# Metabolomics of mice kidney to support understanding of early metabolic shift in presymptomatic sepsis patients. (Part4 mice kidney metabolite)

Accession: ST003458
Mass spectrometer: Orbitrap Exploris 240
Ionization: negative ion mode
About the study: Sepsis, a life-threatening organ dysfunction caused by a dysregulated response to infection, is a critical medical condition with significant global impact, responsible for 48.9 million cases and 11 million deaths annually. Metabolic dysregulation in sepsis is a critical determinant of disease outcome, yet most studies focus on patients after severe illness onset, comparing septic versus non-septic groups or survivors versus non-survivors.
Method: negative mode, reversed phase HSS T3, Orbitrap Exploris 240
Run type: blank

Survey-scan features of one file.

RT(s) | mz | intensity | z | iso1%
594 | 556.720 | 3.4e4 | - | -
594 | 256.921 | 3.2e4 | - | -
595 | 223.901 | 1.1e5 | - | -
595 | 204.018 | 4.2e4 | - | -
595 | 464.803 | 4.1e4 | - | -
595 | 403.850 | 2.9e4 | - | -
595 | 520.910 | 2.9e4 | - | -
595 | 619.766 | 4.4e4 | - | -
595 | 678.796 | 3.5e4 | - | -
595 | 186.934 | 2.7e4 | - | -
595 | 388.890 | 2.7e4 | - | -
596 | 222.841 | 5.6e4 | - | -
596 | 328.891 | 4.3e4 | - | -
596 | 557.871 | 3.8e4 | - | -
596 | 197.808 | 3.7e4 | - | -
597 | 201.867 | 1.2e5 | - | -
597 | 259.872 | 1.1e5 | - | -
597 | 142.929 | 9.7e4 | - | -
597 | 297.864 | 8.0e4 | - | -
597 | 227.796 | 7.1e4 | - | -
597 | 561.865 | 5.9e4 | - | -
597 | 527.808 | 4.6e4 | - | -
597 | 215.934 | 4.6e4 | - | -
597 | 321.872 | 3.6e4 | - | -
597 | 519.778 | 3.4e4 | - | -
597 | 526.810 | 3.4e4 | - | -
597 | 302.874 | 3.4e4 | - | -
597 | 116.921 | 2.6e4 | - | -
597 | 466.796 | 2.6e4 | - | -
597 | 327.907 | 3.5e4 | - | -
597 | 394.817 | 2.4e4 | - | -
598 | 132.923 | 6.5e4 | - | -
598 | 262.858 | 5.9e4 | - | -
598 | 350.858 | 5.2e4 | - | -
598 | 131.944 | 5.0e4 | - | -
598 | 292.883 | 4.2e4 | - | -
598 | 507.876 | 4.1e4 | - | -
598 | 100.953 | 3.8e4 | - | -
598 | 102.942 | 3.7e4 | - | -
598 | 597.789 | 3.5e4 | - | -
598 | 157.863 | 3.5e4 | - | -
598 | 270.971 | 2.7e4 | - | -
599 | 190.888 | 4.1e4 | - | -
599 | 260.902 | 3.9e4 | - | -
599 | 660.709 | 2.8e4 | - | -
599 | 306.859 | 2.6e4 | - | -
599 | 475.175 | 5.3e4 | - | -
599 | 485.130 | 4.3e4 | - | -
599 | 553.118 | 3.6e4 | - | -
599 | 437.814 | 3.5e4 | - | -
599 | 155.897 | 3.0e4 | - | -
600 | 424.178 | 4.4e4 | - | -
600 | 186.853 | 3.8e4 | - | -
600 | 348.839 | 2.5e4 | - | -
601 | 308.863 | 3.9e4 | - | -
601 | 115.957 | 3.6e4 | - | -
601 | 266.896 | 3.4e4 | - | -
601 | 130.984 | 3.3e4 | - | -
601 | 318.798 | 3.0e4 | - | -
601 | 624.707 | 3.0e4 | - | -
601 | 223.901 | 1.0e5 | - | -
601 | 87.925 | 4.6e4 | - | -
601 | 297.925 | 3.7e4 | - | -
601 | 203.844 | 3.3e4 | - | -
601 | 89.941 | 3.0e4 | - | -
601 | 244.884 | 2.8e4 | - | -
601 | 454.135 | 2.5e4 | - | -
601 | 344.864 | 2.5e4 | - | -
602 | 380.069 | 5.3e4 | - | -
602 | 550.799 | 4.2e4 | - | -
602 | 176.949 | 3.6e4 | - | -
602 | 147.935 | 3.3e4 | - | -
602 | 376.119 | 3.3e4 | - | -
602 | 251.914 | 2.9e4 | - | -
602 | 494.815 | 2.7e4 | - | -
602 | 327.831 | 2.7e4 | - | -
603 | 299.096 | 1.0e5 | - | -
603 | 390.098 | 6.6e4 | - | -
603 | 175.962 | 6.2e4 | - | -
603 | 370.040 | 4.3e4 | - | -
603 | 524.775 | 4.2e4 | - | -
603 | 250.884 | 3.7e4 | - | -
603 | 136.984 | 3.1e4 | - | -
603 | 372.038 | 2.9e4 | - | -
603 | 160.893 | 2.8e4 | - | -
603 | 187.936 | 2.7e4 | - | -
603 | 187.097 | 2.5e4 | - | -
603 | 583.810 | 2.5e4 | - | -
603 | 318.070 | 1.0e5 | - | -
603 | 149.004 | 3.9e4 | - | -
603 | 489.826 | 3.7e4 | - | -
604 | 426.829 | 3.9e4 | - | -
604 | 464.803 | 3.2e4 | - | -
604 | 156.895 | 3.0e4 | - | -
605 | 293.179 | 3.7e4 | - | -
605 | 527.808 | 3.4e4 | - | -
605 | 672.780 | 3.4e4 | - | -
605 | 179.903 | 2.7e4 | - | -
605 | 115.903 | 3.1e4 | - | -
605 | 538.801 | 3.0e4 | - | -
605 | 355.158 | 2.8e4 | - | -
605 | 407.879 | 2.7e4 | - | -
605 | 102.957 | 2.5e4 | - | -
606 | 413.195 | 3.8e4 | - | -
606 | 544.818 | 3.7e4 | - | -
606 | 215.934 | 3.6e4 | - | -
606 | 597.790 | 3.4e4 | - | -
606 | 171.932 | 3.0e4 | - | -
607 | 372.901 | 3.9e4 | - | -
607 | 234.932 | 2.5e4 | - | -
607 | 463.891 | 4.2e4 | - | -
607 | 115.957 | 3.2e4 | - | -
607 | 188.888 | 2.6e4 | - | -
608 | 302.874 | 3.9e4 | - | -
608 | 678.796 | 3.7e4 | - | -
608 | 398.887 | 3.5e4 | - | -
608 | 339.807 | 3.4e4 | - | -
608 | 195.855 | 3.3e4 | - | -
608 | 754.739 | 3.3e4 | - | -
609 | 451.808 | 4.1e4 | - | -
609 | 468.816 | 4.1e4 | - | -
609 | 342.825 | 3.7e4 | - | -
609 | 228.897 | 3.3e4 | - | -
609 | 232.840 | 3.2e4 | - | -
609 | 236.879 | 3.1e4 | - | -
609 | 657.716 | 3.0e4 | - | -
609 | 166.994 | 2.4e4 | - | -
609 | 611.717 | 3.0e4 | - | -
609 | 644.850 | 3.0e4 | - | -
609 | 624.707 | 2.8e4 | - | -
610 | 474.780 | 3.1e4 | - | -
610 | 101.981 | 3.0e4 | - | -
610 | 128.871 | 2.9e4 | - | -
610 | 159.887 | 2.9e4 | - | -
611 | 223.901 | 1.0e5 | - | -
611 | 305.870 | 4.6e4 | - | -
611 | 135.895 | 4.6e4 | - | -
611 | 374.132 | 4.1e4 | - | -
611 | 114.949 | 3.9e4 | - | -
611 | 187.873 | 3.5e4 | - | -
611 | 274.960 | 3.1e4 | - | -
611 | 582.881 | 4.6e4 | - | -
611 | 216.883 | 4.4e4 | - | -
611 | 278.890 | 4.3e4 | - | -
611 | 556.719 | 3.8e4 | - | -
611 | 172.894 | 3.5e4 | - | -
611 | 488.779 | 2.9e4 | - | -
611 | 327.832 | 2.7e4 | - | -
612 | 624.754 | 4.6e4 | - | -
612 | 124.891 | 3.9e4 | - | -
612 | 280.869 | 3.5e4 | - | -
612 | 157.863 | 3.3e4 | - | -
612 | 455.786 | 3.2e4 | - | -
612 | 426.103 | 2.8e4 | - | -
613 | 263.866 | 4.8e4 | - | -
613 | 204.018 | 3.4e4 | - | -
613 | 187.098 | 3.1e4 | - | -
613 | 318.798 | 3.0e4 | - | -
613 | 221.842 | 2.9e4 | - | -
613 | 517.778 | 2.6e4 | - | -
613 | 393.172 | 2.4e4 | - | -
614 | 747.692 | 5.0e4 | - | -
614 | 330.899 | 3.8e4 | - | -
614 | 199.894 | 3.4e4 | - | -
615 | 182.902 | 4.5e4 | - | -
615 | 151.884 | 4.1e4 | - | -
615 | 414.851 | 3.9e4 | - | -
616 | 266.896 | 3.7e4 | - | -
616 | 147.942 | 2.9e4 | - | -
617 | 357.922 | 4.7e4 | - | -
617 | 384.874 | 3.7e4 | - | -
617 | 790.695 | 3.4e4 | - | -
617 | 181.907 | 2.9e4 | - | -
617 | 306.908 | 2.9e4 | - | -
617 | 355.158 | 2.5e4 | - | -
617 | 223.902 | 1.3e5 | - | -
617 | 136.984 | 4.3e4 | - | -
617 | 191.946 | 3.6e4 | - | -
617 | 299.259 | 3.4e4 | - | -
617 | 464.163 | 3.1e4 | - | -
617 | 344.864 | 2.8e4 | - | -
617 | 187.889 | 2.7e4 | - | -
619 | 159.947 | 3.2e4 | - | -
619 | 188.888 | 2.8e4 | - | -
619 | 690.749 | 3.5e4 | - | -
619 | 624.706 | 3.2e4 | - | -
619 | 250.884 | 2.5e4 | - | -
619 | 187.936 | 2.5e4 | - | -
620 | 451.808 | 4.0e4 | - | -
620 | 178.904 | 3.4e4 | - | -
620 | 342.825 | 3.0e4 | - | -
620 | 507.835 | 2.8e4 | - | -
620 | 236.920 | 2.7e4 | - | -
621 | 209.919 | 4.1e4 | - | -
621 | 426.103 | 2.6e4 | - | -
621 | 189.940 | 2.6e4 | - | -
621 | 191.932 | 5.1e4 | - | -
621 | 573.789 | 4.5e4 | - | -
621 | 561.865 | 4.3e4 | - | -
621 | 280.869 | 3.9e4 | - | -
